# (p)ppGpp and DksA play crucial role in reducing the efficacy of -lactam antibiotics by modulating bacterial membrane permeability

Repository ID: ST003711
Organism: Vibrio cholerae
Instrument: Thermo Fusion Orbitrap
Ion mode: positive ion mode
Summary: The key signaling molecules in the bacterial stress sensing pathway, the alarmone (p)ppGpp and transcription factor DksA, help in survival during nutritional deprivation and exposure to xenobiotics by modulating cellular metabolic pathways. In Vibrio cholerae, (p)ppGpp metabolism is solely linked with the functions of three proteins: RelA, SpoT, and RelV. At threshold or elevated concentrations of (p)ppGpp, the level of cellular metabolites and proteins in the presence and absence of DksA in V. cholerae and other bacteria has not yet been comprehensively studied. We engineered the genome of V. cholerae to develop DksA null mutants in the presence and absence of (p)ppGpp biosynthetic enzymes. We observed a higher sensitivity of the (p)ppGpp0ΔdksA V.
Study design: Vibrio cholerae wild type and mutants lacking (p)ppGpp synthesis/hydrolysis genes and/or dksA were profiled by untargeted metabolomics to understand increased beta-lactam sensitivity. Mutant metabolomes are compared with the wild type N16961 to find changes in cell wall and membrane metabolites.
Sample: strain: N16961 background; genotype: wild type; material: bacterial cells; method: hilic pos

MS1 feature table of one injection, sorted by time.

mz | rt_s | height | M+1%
396.9022 | 338 | 1.8e4 | -
374.8604 | 338 | 1.5e4 | -
284.9539 | 338 | 1.1e4 | -
271.8059 | 338 | 8.3e3 | -
376.8580 | 338 | 8.0e3 | -
191.9824 | 339 | 8.5e4 | -
206.0481 | 339 | 7.1e4 | -
344.2657 | 339 | 5.7e4 | -
162.1125 | 339 | 3.7e4 | -
99.0918 | 339 | 3.3e4 | -
262.9719 | 339 | 3.2e4 | -
176.0085 | 339 | 2.7e4 | -
124.0244 | 339 | 1.7e4 | -
134.1176 | 339 | 1.5e4 | -
220.1543 | 339 | 1.1e4 | -
127.0867 | 339 | 1.1e4 | -
509.7131 | 339 | 9.6e3 | -
156.1496 | 339 | 9.1e3 | -
204.9276 | 339 | 7.9e3 | -
511.7106 | 339 | 7.4e3 | -
212.1758 | 339 | 6.1e3 | -
225.2074 | 339 | 6.0e3 | -
99.0554 | 339 | 6.0e3 | -
203.1390 | 341 | 5.2e4 | -
204.1594 | 341 | 2.8e4 | -
142.0350 | 341 | 2.3e4 | -
174.1489 | 341 | 1.7e4 | -
154.0050 | 341 | 1.3e4 | -
540.6527 | 341 | 1.0e4 | -
228.9486 | 341 | 9.4e3 | -
117.1136 | 341 | 8.3e3 | -
98.0714 | 341 | 8.0e3 | -
185.0214 | 341 | 7.8e3 | -
186.1489 | 341 | 7.6e3 | -
206.9666 | 343 | 8.6e4 | -
334.8290 | 343 | 8.1e4 | -
263.0696 | 343 | 8.0e4 | 9
296.8732 | 343 | 6.7e4 | -
318.8551 | 343 | 5.7e4 | -
244.9225 | 343 | 5.5e4 | -
336.8266 | 343 | 5.5e4 | -
122.9246 | 343 | 5.4e4 | -
228.1707 | 343 | 4.8e4 | -
410.7590 | 343 | 4.5e4 | -
444.8738 | 343 | 4.4e4 | -
224.9387 | 343 | 4.3e4 | -
406.9181 | 343 | 4.2e4 | -
392.7877 | 343 | 3.8e4 | -
408.7616 | 343 | 3.7e4 | -
482.8298 | 343 | 3.5e4 | -
394.7850 | 343 | 3.3e4 | -
466.8559 | 343 | 3.3e4 | -
428.9000 | 343 | 3.2e4 | -
298.8707 | 343 | 3.0e4 | -
468.7176 | 343 | 2.9e4 | -
320.8525 | 343 | 2.8e4 | -
466.7202 | 343 | 2.3e4 | -
482.6942 | 343 | 2.0e4 | -
542.6500 | 343 | 1.9e4 | -
338.9815 | 343 | 1.9e4 | -
470.7151 | 343 | 1.7e4 | -
226.0023 | 343 | 1.5e4 | -
323.8922 | 343 | 1.5e4 | -
558.6240 | 343 | 1.5e4 | -
199.0390 | 343 | 1.4e4 | -
166.0517 | 343 | 1.4e4 | -
137.9436 | 343 | 1.4e4 | -
127.0503 | 343 | 1.3e4 | -
376.8138 | 343 | 1.3e4 | -
175.1077 | 343 | 1.2e4 | -
378.8110 | 343 | 1.1e4 | -
125.1074 | 343 | 1.1e4 | -
435.7806 | 343 | 1.1e4 | -
282.8966 | 343 | 1.0e4 | -
361.8480 | 343 | 1.0e4 | -
170.1288 | 343 | 9.6e3 | -
143.9949 | 343 | 9.3e3 | -
282.9528 | 343 | 9.3e3 | -
124.9227 | 343 | 8.8e3 | -
450.7462 | 343 | 7.6e3 | -
602.6062 | 343 | 7.0e3 | -
146.1652 | 345 | 6.6e4 | -
213.2074 | 345 | 4.1e4 | -
129.1387 | 345 | 3.4e4 | -
199.0012 | 345 | 3.2e4 | -
98.9755 | 345 | 2.2e4 | -
112.1122 | 345 | 1.8e4 | -
204.2202 | 345 | 1.3e4 | -
184.0455 | 345 | 1.3e4 | -
189.8900 | 345 | 1.2e4 | -
618.5799 | 345 | 1.1e4 | -
145.0972 | 345 | 9.5e3 | -
211.1918 | 345 | 6.8e3 | -
137.1074 | 345 | 5.7e3 | -
236.9153 | 346 | 3.3e4 | -
180.9784 | 346 | 1.8e4 | -
220.9015 | 346 | 1.7e4 | -
98.9189 | 346 | 1.6e4 | -
200.9966 | 346 | 1.5e4 | -
278.9555 | 346 | 1.4e4 | -
270.8849 | 346 | 1.1e4 | -
73.0762 | 346 | 1.1e4 | -
112.9785 | 346 | 1.1e4 | -
187.1264 | 346 | 9.6e3 | -
183.0615 | 346 | 9.4e3 | -
376.9378 | 346 | 8.4e3 | -
188.1282 | 346 | 8.3e3 | -
344.8176 | 346 | 7.3e3 | -
116.9860 | 346 | 7.0e3 | -
322.7703 | 346 | 6.6e3 | -
439.6398 | 346 | 6.0e3 | -
196.9524 | 348 | 5.9e4 | -
314.9879 | 348 | 2.6e4 | -
199.1917 | 348 | 2.2e4 | -
104.9924 | 348 | 1.7e4 | -
244.7920 | 348 | 1.6e4 | -
217.1183 | 348 | 1.6e4 | -
226.8208 | 348 | 1.5e4 | -
278.9518 | 348 | 1.4e4 | -
316.9203 | 348 | 1.3e4 | -
302.7507 | 348 | 1.3e4 | -
202.9693 | 348 | 1.2e4 | -
314.2173 | 348 | 1.1e4 | -
388.9206 | 348 | 1.0e4 | -
562.4830 | 348 | 9.9e3 | -
213.9345 | 348 | 9.4e3 | -
246.8405 | 348 | 9.1e3 | -
296.9276 | 348 | 9.1e3 | -
324.7114 | 348 | 9.0e3 | -
437.6424 | 348 | 8.7e3 | -
155.1179 | 348 | 8.6e3 | -
224.7932 | 348 | 8.1e3 | -
209.1761 | 348 | 8.1e3 | -
365.7072 | 348 | 7.4e3 | -
534.2771 | 350 | 4.8e4 | 26
120.9663 | 350 | 4.7e4 | -
96.9219 | 350 | 4.1e4 | -
294.9294 | 350 | 4.0e4 | -
127.1231 | 350 | 3.9e4 | -
396.6465 | 350 | 2.9e4 | -
486.5530 | 350 | 2.5e4 | -
242.7948 | 350 | 2.4e4 | -
199.1077 | 350 | 1.9e4 | -
318.7248 | 350 | 1.7e4 | -
168.8622 | 350 | 1.5e4 | -
184.1808 | 350 | 1.4e4 | -
316.7273 | 350 | 1.4e4 | -
229.1547 | 350 | 1.3e4 | -
300.7534 | 350 | 1.1e4 | -
332.8943 | 350 | 1.1e4 | -
304.7428 | 350 | 1.1e4 | -
361.7124 | 350 | 1.1e4 | -
220.0638 | 350 | 1.0e4 | -
345.7385 | 350 | 9.9e3 | -
299.0140 | 350 | 9.9e3 | -
347.7357 | 350 | 9.6e3 | -
228.8180 | 350 | 8.8e3 | -
376.6835 | 350 | 8.8e3 | -
421.6682 | 350 | 8.7e3 | -
398.6731 | 350 | 8.3e3 | -
618.4442 | 350 | 8.0e3 | -
298.7258 | 350 | 7.8e3 | -
172.9079 | 350 | 7.8e3 | -
250.8653 | 350 | 7.2e3 | -
456.6025 | 350 | 7.1e3 | -
384.6965 | 350 | 6.7e3 | -
474.5740 | 350 | 6.7e3 | -
248.8377 | 350 | 6.6e3 | -
692.3766 | 350 | 6.6e3 | -
264.1806 | 350 | 6.3e3 | -
133.0860 | 350 | 6.1e3 | -
382.6992 | 350 | 6.0e3 | -
372.6585 | 350 | 6.0e3 | -
107.0857 | 350 | 6.0e3 | -
141.1135 | 352 | 4.7e4 | -
236.1493 | 352 | 3.9e4 | -
178.8735 | 352 | 3.4e4 | -
209.1285 | 352 | 2.2e4 | -
169.0374 | 352 | 1.4e4 | -
362.1922 | 352 | 1.3e4 | -
132.1496 | 352 | 9.1e3 | -
320.7223 | 352 | 8.3e3 | -
268.8314 | 352 | 7.8e3 | -
334.3035 | 352 | 6.6e3 | -
269.2112 | 352 | 6.4e3 | -
216.2201 | 352 | 6.4e3 | -
160.9014 | 354 | 6.9e4 | -
336.8447 | 354 | 3.3e4 | -
246.9382 | 354 | 2.5e4 | -
96.9279 | 354 | 2.0e4 | -
178.9507 | 354 | 2.0e4 | -
338.8423 | 354 | 1.9e4 | -
144.9275 | 354 | 9.9e3 | -
308.7666 | 354 | 7.8e3 | -
310.7638 | 354 | 7.7e3 | -
392.6576 | 354 | 5.7e3 | -
223.1189 | 355 | 5.6e4 | -
262.9121 | 355 | 4.4e4 | -
251.9672 | 355 | 2.6e4 | -
275.1602 | 355 | 2.6e4 | -
